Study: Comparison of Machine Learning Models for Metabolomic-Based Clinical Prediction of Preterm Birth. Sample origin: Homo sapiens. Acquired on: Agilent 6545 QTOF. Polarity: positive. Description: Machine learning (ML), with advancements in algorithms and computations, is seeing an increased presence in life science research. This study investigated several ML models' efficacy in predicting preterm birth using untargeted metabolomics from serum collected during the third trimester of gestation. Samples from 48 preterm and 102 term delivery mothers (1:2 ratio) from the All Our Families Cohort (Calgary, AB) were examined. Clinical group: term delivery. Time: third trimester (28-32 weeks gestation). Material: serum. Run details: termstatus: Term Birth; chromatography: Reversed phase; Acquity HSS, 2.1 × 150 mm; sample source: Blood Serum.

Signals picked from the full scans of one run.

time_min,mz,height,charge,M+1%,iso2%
7.56,438.289,1.1e3,2,34,-
7.56,451.287,9.6e2,-,-,-
7.56,402.247,8.1e2,-,-,-
7.56,302.213,7.8e2,-,-,-
7.56,462.279,5.4e3,-,-,-
7.56,440.265,5.1e3,2,41,-
7.56,484.292,4.9e3,2,45,-
7.56,396.239,4.1e3,-,-,-
7.56,528.318,3.4e3,2,56,-
7.56,681.437,2.7e3,1,32,-
7.56,572.344,2.0e3,2,58,-
7.56,367.210,1.3e3,-,-,-
7.56,569.866,1.1e3,-,-,-
7.57,374.226,2.2e3,2,37,-
7.57,393.187,1.7e3,1,29,-
7.57,813.516,9.8e2,-,-,-
7.58,616.369,1.1e3,1,27,-
7.58,429.274,1.1e3,2,60,-
7.58,149.023,9.3e2,-,-,-
7.58,591.879,9.3e2,-,-,-
7.58,259.093,2.3e3,1,14,-
7.58,437.787,2.1e3,1,17,-
7.58,637.411,2.1e3,1,42,-
7.58,418.754,2.1e3,-,-,-
7.58,769.490,1.8e3,1,37,-
7.58,447.255,1.4e3,-,-,-
7.58,393.761,1.1e3,2,46,-
7.58,416.276,1.0e3,-,-,-
7.58,548.355,8.8e2,-,-,-
7.59,462.780,2.1e3,2,40,-
7.59,396.741,1.7e3,2,30,-
7.59,309.144,1.2e3,-,-,-
7.59,726.466,7.5e2,-,-,-
7.59,593.385,1.4e3,-,-,-
7.60,132.003,2.7e3,-,-,-
7.60,239.124,2.6e3,-,-,-
7.61,199.132,1.2e3,-,-,-
7.61,288.288,1.1e3,-,-,-
7.61,423.197,3.1e3,-,-,-
7.61,148.562,1.6e3,-,-,-
